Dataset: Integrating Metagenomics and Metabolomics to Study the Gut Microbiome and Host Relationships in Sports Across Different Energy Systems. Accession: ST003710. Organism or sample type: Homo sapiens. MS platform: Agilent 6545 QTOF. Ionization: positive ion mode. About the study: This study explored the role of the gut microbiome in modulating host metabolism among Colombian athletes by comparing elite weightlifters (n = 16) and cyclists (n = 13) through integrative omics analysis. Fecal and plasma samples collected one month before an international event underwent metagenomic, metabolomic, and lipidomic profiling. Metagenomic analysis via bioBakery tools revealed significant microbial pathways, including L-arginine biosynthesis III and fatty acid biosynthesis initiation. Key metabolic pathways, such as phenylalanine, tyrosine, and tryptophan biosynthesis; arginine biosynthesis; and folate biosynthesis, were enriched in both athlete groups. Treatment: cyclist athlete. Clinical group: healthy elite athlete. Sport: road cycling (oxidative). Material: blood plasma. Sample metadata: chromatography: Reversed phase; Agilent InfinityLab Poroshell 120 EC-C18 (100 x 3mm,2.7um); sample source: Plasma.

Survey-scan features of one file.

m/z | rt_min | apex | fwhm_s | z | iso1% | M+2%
791.525 | 15.60 | 1.5e3 | 11 | - | - | -
283.264 | 15.60 | 1.4e3 | 6 | - | - | -
717.590 | 15.61 | 5.4e3 | 75 | - | - | -
80.940 | 15.61 | 4.5e3 | 111 | - | - | -
719.577 | 15.61 | 3.6e3 | 65 | 1 | 74 | -
803.539 | 15.61 | 3.4e3 | 45 | - | - | -
562.422 | 15.61 | 2.7e3 | 10 | - | - | -
107.086 | 15.61 | 2.1e3 | 49 | - | - | -
537.415 | 15.61 | 1.9e3 | 18 | - | - | -
905.425 | 15.61 | 1.7e3 | 29 | - | - | -
149.046 | 15.61 | 1.5e3 | 16 | - | - | -
612.519 | 15.61 | 1.4e3 | 5 | - | - | -
857.716 | 15.61 | 1.4e3 | 10 | - | - | -
804.679 | 15.61 | 1.2e3 | 11 | - | - | -
184.099 | 15.63 | 5.4e3 | 76 | - | - | -
718.579 | 15.63 | 4.6e3 | 135 | - | - | -
184.111 | 15.63 | 3.1e3 | 40 | - | - | -
119.086 | 15.63 | 2.1e3 | 17 | - | - | -
521.421 | 15.65 | 7.0e3 | 8 | - | - | -
62.929 | 15.65 | 4.1e3 | 141 | - | - | -
821.624 | 15.65 | 3.6e3 | 49 | - | - | -
334.311 | 15.65 | 3.1e3 | 9 | - | - | -
766.668 | 15.65 | 1.7e3 | 6 | - | - | -
733.611 | 15.66 | 4.8e3 | 78 | - | - | -
720.590 | 15.66 | 3.1e3 | 54 | 1 | 56 | -
816.638 | 15.66 | 2.1e3 | 20 | - | - | -
775.569 | 15.66 | 1.8e3 | 7 | - | - | -
842.455 | 15.66 | 1.6e3 | 6 | - | - | -
837.619 | 15.68 | 7.7e3 | 150 | - | - | -
774.650 | 15.68 | 2.3e3 | 23 | - | - | -
165.091 | 15.68 | 1.8e3 | 11 | - | - | -
149.036 | 15.68 | 1.7e3 | 11 | - | - | -
493.390 | 15.68 | 1.7e3 | 26 | - | - | -
612.583 | 15.70 | 3.2e3 | 5 | - | - | -
800.670 | 15.70 | 2.8e3 | 119 | - | - | -
739.545 | 15.70 | 2.3e3 | 10 | - | - | -
535.472 | 15.70 | 2.3e3 | 8 | - | - | -
721.559 | 15.70 | 2.0e3 | 17 | - | - | -
85.101 | 15.70 | 1.3e3 | 9 | - | - | -
826.601 | 15.70 | 1.3e3 | 9 | - | - | -
429.374 | 15.71 | 4.1e3 | 32 | - | - | -
773.623 | 15.73 | 5.0e3 | 17 | - | - | -
746.511 | 15.73 | 2.2e3 | 30 | - | - | -
748.579 | 15.73 | 2.0e3 | 20 | - | - | -
298.380 | 15.73 | 1.8e3 | 29 | - | - | -
944.454 | 15.73 | 1.5e3 | 15 | - | - | -
403.360 | 15.73 | 1.4e3 | 14 | - | - | -
828.607 | 15.75 | 5.0e3 | 12 | - | - | -
64.927 | 15.75 | 2.5e3 | 42 | - | - | -
826.554 | 15.75 | 2.2e3 | 7 | - | - | -
123.117 | 15.75 | 2.1e3 | 38 | - | - | -
829.678 | 15.75 | 1.7e3 | 6 | - | - | -
757.681 | 15.75 | 1.7e3 | 8 | - | - | -
855.577 | 15.75 | 1.2e3 | 6 | - | - | -
564.440 | 15.76 | 6.7e3 | 10 | 1 | 41 | -
928.479 | 15.76 | 4.4e3 | 39 | - | - | -
588.583 | 15.76 | 3.3e3 | 4 | - | - | -
103.956 | 15.76 | 2.5e3 | 125 | - | - | -
862.499 | 15.76 | 2.3e3 | 81 | - | - | -
910.517 | 15.76 | 2.1e3 | 25 | - | - | -
764.609 | 15.76 | 2.1e3 | 24 | - | - | -
608.466 | 15.76 | 2.0e3 | 26 | - | - | -
431.387 | 15.78 | 4.0e3 | 27 | - | - | -
722.555 | 15.78 | 2.1e3 | 32 | - | - | -
844.584 | 15.78 | 1.5e3 | 17 | - | - | -
700.573 | 15.79 | 1.9e3 | 15 | - | - | -
600.469 | 15.79 | 1.6e3 | 12 | - | - | -
415.357 | 15.81 | 7.3e3 | 5 | - | - | -
451.378 | 15.81 | 6.3e3 | 4 | - | - | -
367.358 | 15.81 | 5.1e3 | 4 | - | - | -
291.232 | 15.81 | 4.0e3 | 5 | - | - | -
734.614 | 15.81 | 2.5e3 | 33 | - | - | -
95.086 | 15.81 | 2.5e3 | 42 | - | - | -
550.630 | 15.81 | 2.3e3 | 63 | - | - | -
822.673 | 15.81 | 2.1e3 | 15 | - | - | -
680.483 | 15.81 | 1.9e3 | 8 | - | - | -
827.554 | 15.81 | 1.3e3 | 10 | - | - | -
405.374 | 15.83 | 4.7e3 | 4 | - | - | -
391.357 | 15.83 | 3.4e3 | 11 | - | - | -
539.432 | 15.83 | 3.0e3 | 7 | - | - | -
836.692 | 15.83 | 1.9e3 | 5 | - | - | -
105.070 | 15.83 | 1.7e3 | 7 | - | - | -
822.628 | 15.84 | 5.6e3 | 24 | - | - | -
748.612 | 15.84 | 2.2e3 | 48 | - | - | -
723.622 | 15.84 | 1.6e3 | 7 | - | - | -
599.466 | 15.84 | 1.6e3 | 17 | - | - | -
107.049 | 15.84 | 1.5e3 | 9 | - | - | -
614.600 | 15.86 | 3.3e3 | 7 | - | - | -
296.295 | 15.86 | 3.0e3 | 10 | - | - | -
111.117 | 15.86 | 2.3e3 | 19 | - | - | -
503.410 | 15.88 | 8.1e3 | 7 | 1 | 42 | -
820.587 | 15.88 | 8.1e3 | 34 | 1 | 61 | -
789.670 | 15.88 | 4.4e3 | 12 | 1 | 45 | -
114.091 | 15.88 | 4.2e3 | 10 | - | - | -
322.320 | 15.88 | 3.8e3 | 10 | - | - | -
135.117 | 15.88 | 3.0e3 | 18 | - | - | -
282.280 | 15.88 | 2.9e3 | 12 | - | - | -
69.070 | 15.88 | 2.8e3 | 15 | - | - | -
429.406 | 15.88 | 2.7e3 | 14 | - | - | -
142.123 | 15.88 | 2.7e3 | 8 | - | - | -
